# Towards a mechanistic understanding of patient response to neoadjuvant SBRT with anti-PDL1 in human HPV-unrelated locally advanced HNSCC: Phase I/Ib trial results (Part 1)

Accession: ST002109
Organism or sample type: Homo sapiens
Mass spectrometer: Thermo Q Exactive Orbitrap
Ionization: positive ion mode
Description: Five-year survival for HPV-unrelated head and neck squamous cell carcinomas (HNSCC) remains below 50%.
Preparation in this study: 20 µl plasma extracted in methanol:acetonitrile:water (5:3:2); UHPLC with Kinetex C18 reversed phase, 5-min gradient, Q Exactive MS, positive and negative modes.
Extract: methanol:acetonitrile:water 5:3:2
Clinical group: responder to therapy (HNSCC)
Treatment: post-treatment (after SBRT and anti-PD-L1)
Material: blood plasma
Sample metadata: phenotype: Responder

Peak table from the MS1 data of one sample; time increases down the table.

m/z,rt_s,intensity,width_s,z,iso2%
682.750,65,2.9e4,5,-,-
89.072,65,2.9e4,4,-,-
702.750,65,2.8e4,4,-,-
342.015,65,2.7e4,3,-,-
188.128,65,2.6e4,11,-,-
111.541,66,6.2e4,14,-,-
156.991,66,5.7e4,23,-,-
268.978,66,5.4e4,45,-,-
118.065,66,4.2e4,32,-,-
164.067,66,3.8e4,8,-,-
186.981,66,3.3e4,5,-,-
133.562,66,2.5e4,2,-,-
70.030,66,4.0e4,13,-,-
359.028,66,3.3e4,13,-,-
594.156,66,2.9e4,8,-,-
130.008,67,2.3e5,30,-,-
384.122,67,2.1e5,13,1,-
508.188,67,1.2e5,21,-,-
97.992,67,9.5e4,24,-,-
135.080,67,9.1e4,36,-,-
128.951,67,6.0e4,25,-,-
100.025,67,5.4e4,32,-,-
167.998,67,5.2e4,24,-,-
116.002,67,4.5e4,16,-,-
111.081,67,4.1e4,35,-,-
655.801,67,3.9e4,9,-,-
144.138,67,3.7e4,7,-,-
165.091,67,3.4e4,17,-,-
263.149,67,3.3e4,5,-,-
71.050,67,3.2e4,4,-,-
201.148,67,3.1e4,7,-,-
120.981,67,3.0e4,3,-,-
129.055,68,3.3e5,4,-,-
154.086,68,2.7e5,3,-,-
151.035,68,2.4e5,24,-,-
115.039,68,2.1e5,51,-,-
111.044,68,2.1e5,3,-,-
128.107,68,2.0e5,22,-,-
124.076,68,1.2e5,3,-,-
103.039,68,1.2e5,10,-,-
140.070,68,1.1e5,2,-,-
108.045,68,1.1e5,13,-,-
128.019,68,9.9e4,24,-,-
87.045,68,8.7e4,50,-,-
138.091,68,6.7e4,2,-,-
156.102,68,6.7e4,4,-,-
126.091,68,6.2e4,3,-,-
180.102,68,6.0e4,4,-,-
264.180,68,5.7e4,21,-,-
172.097,68,5.6e4,28,-,-
125.060,68,5.6e4,27,-,-
141.054,68,5.4e4,8,-,-
168.102,68,5.3e4,8,-,-
240.180,68,5.0e4,8,-,-
94.066,68,4.7e4,15,-,-
115.964,68,4.7e4,34,-,-
154.123,68,4.7e4,2,-,-
151.087,68,4.7e4,4,-,-
113.024,68,4.6e4,16,-,-
208.039,68,4.3e4,12,-,-
197.153,68,4.2e4,47,-,-
150.091,68,4.1e4,3,-,-
75.101,68,3.5e4,9,-,-
108.081,68,3.0e4,2,-,-
172.169,68,2.6e4,4,-,-
122.060,68,1.6e5,3,-,-
112.076,68,1.6e5,3,-,-
137.071,68,6.9e4,5,-,-
124.087,68,6.0e4,43,-,-
183.101,68,5.6e4,56,-,-
144.982,68,4.6e4,24,-,-
739.755,68,3.4e4,8,-,-
180.990,68,3.4e4,11,-,-
152.107,68,3.2e4,3,-,-
227.164,68,2.8e4,6,-,-
140.107,68,2.8e4,1,-,-
100.076,68,3.5e5,29,-,-
86.061,68,2.4e5,7,-,-
90.092,68,2.3e5,3,-,-
96.045,68,2.2e5,3,-,-
102.092,68,1.7e5,4,-,-
69.046,68,1.6e5,7,-,-
125.071,68,1.5e5,15,-,-
176.013,68,1.5e5,29,-,-
98.061,68,8.9e4,5,-,-
109.029,68,8.6e4,3,-,-
142.123,68,7.0e4,3,-,-
109.076,68,6.4e4,4,-,-
95.061,68,6.0e4,2,-,-
123.081,68,4.8e4,51,-,-
699.864,68,4.7e4,2,-,-
139.087,68,4.6e4,13,-,-
164.070,68,4.4e4,15,-,-
138.066,68,4.4e4,29,-,-
107.071,68,4.0e4,31,-,-
184.097,68,4.0e4,26,-,-
228.232,68,3.7e4,50,-,-
81.034,68,3.7e4,4,-,-
153.055,68,3.5e4,19,-,-
196.154,68,3.4e4,2,-,-
125.107,68,3.2e4,2,-,-
88.113,68,3.0e4,2,-,-
506.910,68,2.9e4,7,-,-
186.112,68,2.5e4,3,-,-
111.056,69,1.8e5,34,-,-
99.045,69,1.7e5,65,-,-
130.123,69,4.8e4,13,-,-
185.081,69,3.8e4,12,-,-
89.072,69,3.5e4,3,-,-
182.117,69,3.1e4,3,-,-
200.201,69,2.7e4,3,-,-
217.105,69,3.2e4,11,-,-
112.062,69,2.8e4,5,-,-
77.043,69,2.6e4,2,-,-
84.960,70,4.3e4,25,-,-
198.992,70,3.9e4,18,-,-
129.091,70,3.3e4,9,-,-
173.078,70,6.1e4,22,-,-
151.096,71,3.3e5,51,-,-
143.997,71,2.6e5,23,-,-
148.018,71,2.0e5,27,-,-
159.969,71,1.7e5,30,-,-
122.547,71,1.6e5,15,-,-
219.123,71,1.6e5,48,-,-
131.974,71,1.4e5,32,-,-
102.536,71,1.0e5,17,-,-
324.217,71,8.4e4,23,-,-
184.985,71,8.1e4,25,-,-
112.018,71,7.8e4,25,-,-
122.055,71,7.8e4,15,-,-
236.149,71,7.7e4,13,-,-
223.988,71,7.6e4,25,-,-
98.072,71,6.9e4,39,-,-
73.533,71,6.8e4,16,-,-
173.117,71,6.3e4,23,-,-
133.562,71,6.1e4,14,-,-
173.030,71,5.4e4,22,-,-
156.042,71,5.1e4,14,-,-
168.123,71,4.7e4,22,-,-
185.983,71,4.5e4,27,-,-
135.003,71,4.4e4,16,-,-
112.087,71,4.0e4,34,-,-
131.070,71,3.7e4,13,-,-
69.034,71,2.8e4,3,-,-
113.964,71,3.5e5,32,-,-
125.986,71,3.2e5,25,-,-
113.071,71,3.0e5,51,-,-
85.077,71,2.3e5,36,-,-
75.056,71,2.1e5,54,-,-
480.157,71,2.0e5,50,-,-
304.175,71,1.8e5,46,-,-
111.021,71,1.8e5,26,-,-
141.959,71,1.8e5,28,-,-
556.172,71,1.6e5,56,1,-
146.117,71,1.4e5,22,-,-
99.056,71,1.4e5,59,-,-
139.018,71,1.2e5,13,-,-
200.972,71,1.1e5,32,-,-
390.111,71,1.0e5,54,-,-
533.938,71,8.8e4,22,-,-
172.956,71,8.3e4,17,-,-
195.993,71,8.1e4,17,-,-
158.081,71,8.0e4,63,-,-
230.070,71,7.8e4,11,-,-
658.740,71,7.2e4,22,-,-
97.040,71,7.1e4,8,-,-
209.092,71,6.6e4,23,-,-
95.044,71,6.4e4,23,-,-
127.087,71,6.1e4,26,-,-
169.122,71,6.0e4,55,-,-
156.065,71,5.6e4,37,-,-
111.092,71,5.5e4,26,-,-
656.226,71,5.5e4,22,-,-
122.071,71,4.9e4,35,-,-
157.086,71,4.8e4,17,-,-
91.028,71,4.7e4,32,-,-
102.971,71,4.6e4,23,-,-
241.104,71,4.4e4,28,-,-
169.977,71,4.2e4,23,-,-
182.058,71,4.2e4,8,-,-
87.056,71,4.2e4,51,-,-
140.082,71,4.2e4,23,-,-
672.831,71,4.1e4,5,-,-
584.206,71,3.8e4,14,-,-
143.081,71,3.5e4,9,-,-
194.081,71,3.5e4,20,-,-
667.176,71,3.3e4,8,-,-
109.065,71,3.2e4,22,-,-
164.067,71,3.0e4,6,-,-
83.537,71,3.0e4,3,-,-
200.128,71,2.9e4,9,-,-
130.159,71,2.8e4,4,-,-
245.034,71,2.8e4,8,-,-
125.023,71,2.8e4,4,-,-
171.065,71,2.7e4,9,-,-
141.983,71,2.7e4,3,-,-
185.128,71,2.4e4,3,-,-
346.009,71,1.9e5,33,-,-
152.071,71,1.2e5,54,-,-
149.071,71,6.9e4,8,-,-
115.051,71,5.2e4,26,-,-
141.066,71,4.6e4,27,-,-
169.097,71,4.0e4,5,-,-
207.054,71,3.9e4,14,-,-
153.033,71,3.5e4,19,-,-
536.164,71,3.4e4,10,-,-
146.060,71,3.4e4,24,-,-
196.097,71,3.4e4,8,-,-
193.065,71,3.4e4,4,-,-
125.043,71,3.4e4,6,-,-
162.007,71,2.9e4,14,-,-
185.092,71,2.6e4,4,-,-
255.231,72,1.2e5,61,-,-
315.092,72,9.0e4,33,-,-
221.060,72,6.8e4,15,-,-
209.153,72,4.0e4,37,-,-
205.016,72,3.8e4,6,-,-
167.081,72,3.6e4,34,-,-
682.750,72,3.0e4,3,-,-
269.247,72,2.9e4,3,-,-
186.981,72,2.7e4,8,-,-
80.025,72,2.4e4,7,-,-
279.159,72,3.2e5,61,-,-
299.061,72,1.2e5,58,-,-
189.043,72,5.8e4,13,-,-
81.071,72,5.5e4,45,-,-
199.133,72,4.0e4,40,-,-
94.547,72,3.4e4,5,-,-
179.107,72,2.9e4,15,-,-
225.185,72,2.8e4,4,-,-
199.108,72,2.7e4,3,-,-
168.077,73,6.6e4,18,-,-
85.040,73,4.2e4,40,-,-
182.092,73,3.5e4,4,-,-
150.077,73,3.4e4,4,-,-
133.101,73,2.3e4,4,-,-
200.201,74,3.0e4,3,-,-
107.086,74,2.7e4,3,-,-
83.537,76,2.6e4,3,-,-
211.133,76,2.9e4,10,-,-
227.022,76,2.7e4,10,-,-
294.101,76,2.7e4,3,-,-
208.039,76,2.6e4,5,-,-
183.065,76,2.4e4,3,-,-
201.076,77,3.0e4,6,-,-
193.065,77,2.7e4,4,-,-
109.023,77,2.6e4,3,-,-
613.164,77,2.6e4,2,-,-
76.076,77,2.5e4,2,-,-
106.050,77,2.3e4,2,-,-
103.087,77,3.4e4,6,-,-
154.123,77,3.0e4,3,-,-
117.074,77,2.9e4,14,-,-
137.987,78,5.1e4,23,-,-
171.076,78,2.9e4,6,-,-
266.138,78,2.4e4,7,-,-
119.086,78,2.4e4,3,-,-
88.084,78,2.1e5,20,-,-
79.019,78,2.0e5,33,-,-
158.961,78,1.8e5,39,-,-
176.972,78,6.0e4,27,-,-
116.002,78,3.7e4,14,-,-
148.977,78,3.5e4,30,-,-
263.149,78,3.2e4,8,-,-
205.086,78,7.6e4,60,-,-
186.956,78,6.0e4,30,-,-
150.014,78,5.7e4,30,-,-
269.247,78,3.1e4,9,-,-
89.072,78,3.1e4,9,-,-
133.101,78,2.2e4,4,-,-
144.138,79,3.4e4,28,-,-
94.547,79,3.0e4,3,-,-
536.164,79,2.9e4,9,-,-
182.092,79,2.5e4,5,-,-
779.854,79,2.3e5,19,1,-
139.982,79,1.1e5,24,-,-
182.058,79,3.0e4,5,-,-
185.092,79,2.8e4,2,-,-
186.112,79,2.5e4,2,-,-
194.117,79,2.2e4,3,-,-
199.988,79,1.1e5,39,-,-
510.862,79,6.9e4,16,-,-
70.074,79,5.5e4,19,-,-
156.042,79,5.5e4,3,-,-
122.019,79,4.8e4,33,-,-
100.033,79,3.6e4,18,-,-
180.086,79,3.5e4,7,-,-
97.065,79,3.4e4,23,-,-
159.065,79,3.2e4,20,-,-
131.049,79,3.0e4,3,-,-
111.969,79,2.3e4,4,-,-
70.013,80,9.8e4,38,-,-
332.119,80,8.1e4,35,-,-
140.070,80,7.9e4,4,-,-
167.047,80,5.3e4,19,-,-
332.206,80,4.2e4,10,-,-
241.074,80,3.2e4,8,-,-
110.009,80,3.2e4,14,-,-
71.050,80,2.8e4,9,-,-
120.066,80,2.8e4,12,-,-
101.035,80,2.8e4,8,-,-
180.990,80,2.6e4,7,-,-
196.126,80,4.4e4,42,-,-
235.133,80,4.1e4,48,-,-
378.907,80,3.7e4,4,-,-
157.083,80,3.7e4,10,-,-
539.146,80,3.6e4,27,-,-
172.206,80,3.4e4,3,-,-
73.029,80,3.4e4,20,-,-
174.112,80,3.4e4,23,-,-
190.107,80,3.3e4,3,-,-
131.070,80,3.1e4,19,-,-
150.055,80,3.0e4,4,-,-
120.981,80,2.7e4,3,-,-
143.081,80,2.6e4,2,-,-
83.038,80,2.6e4,3,-,-
217.105,80,2.5e4,4,-,-
135.117,80,3.1e4,18,-,-
672.829,80,3.1e4,4,-,-
171.993,81,5.3e4,21,-,-
154.050,81,4.5e4,39,-,-
113.096,81,2.6e4,7,-,-
225.185,81,3.5e4,14,-,-
188.128,81,2.7e4,7,-,-
114.972,82,3.5e4,2,-,-
121.101,82,3.4e4,30,-,-
237.221,82,3.0e4,14,-,-
284.266,82,2.8e4,3,-,-
406.138,82,4.4e4,38,-,-
297.242,82,3.4e4,11,-,-
227.164,83,3.3e4,13,-,-
75.101,83,2.4e4,3,-,-
537.149,83,1.1e5,18,-,-
718.857,83,7.1e4,7,-,-
146.053,83,6.6e4,50,-,-
214.122,83,5.0e4,27,-,-
185.153,83,4.2e4,46,-,-
253.216,83,3.9e4,13,-,-
185.081,83,3.4e4,9,-,-
241.179,83,3.1e4,15,-,-
676.751,83,3.0e4,6,-,-
672.829,83,2.9e4,3,-,-
141.051,83,2.7e4,2,-,-
140.070,84,7.7e4,4,-,-
299.258,84,5.1e4,38,-,-
359.028,84,3.6e4,11,-,-
674.712,84,2.7e4,5,-,-
197.117,84,2.5e4,3,-,-
185.092,84,2.3e4,7,-,-
71.050,84,2.6e4,2,-,-
125.023,84,2.6e4,2,-,-
233.138,85,3.9e4,33,-,-
117.055,85,1.1e5,62,-,-
82.066,85,8.5e4,16,-,-
714.702,85,7.5e4,21,-,-
199.169,85,5.3e4,43,-,-
640.772,85,4.0e4,3,-,-
211.169,85,4.0e4,21,-,-
115.087,85,3.8e4,16,-,-
182.092,85,3.5e4,2,-,-
150.077,85,3.3e4,15,-,-
159.101,85,3.2e4,15,-,-
176.070,85,2.6e4,4,-,-
227.022,85,2.6e4,8,-,-
171.065,85,2.6e4,4,-,-
207.033,86,4.2e4,14,-,-
202.107,86,2.4e4,2,-,-
129.091,86,2.3e4,2,-,-
200.128,86,2.7e4,2,-,-
186.112,86,2.7e4,6,-,-
200.092,86,2.5e4,2,-,-
326.865,87,3.6e4,8,-,-
300.061,87,2.5e4,3,-,-
150.055,87,2.5e4,3,-,-
374.098,87,5.1e4,14,-,-
536.163,87,5.1e4,6,-,-
130.123,87,3.0e4,15,-,-
949.144,87,2.7e4,1,-,-
292.912,87,2.6e4,3,-,-
364.369,87,8.3e4,12,-,-
224.067,87,5.5e4,43,-,-
159.065,87,3.2e4,6,-,-
125.043,87,2.7e4,2,-,-
212.091,88,2.1e4,3,-,-
85.085,88,1.9e4,2,-,-
623.006,88,1.5e5,2,-,-
674.757,88,7.6e4,18,-,-
140.070,88,7.4e4,3,-,-
541.864,88,6.9e4,15,-,-
682.750,88,5.1e4,16,-,-
360.404,88,4.5e4,11,-,-
674.712,88,4.3e4,2,-,-
181.026,88,3.7e4,25,-,-
179.091,88,2.6e4,4,-,-
555.176,88,2.5e5,57,-,-
698.727,88,1.4e5,17,-,-
640.783,88,1.1e5,4,-,-
712.752,88,8.4e4,24,-,-
157.086,88,4.5e4,2,-,-
331.284,88,4.2e4,6,-,-
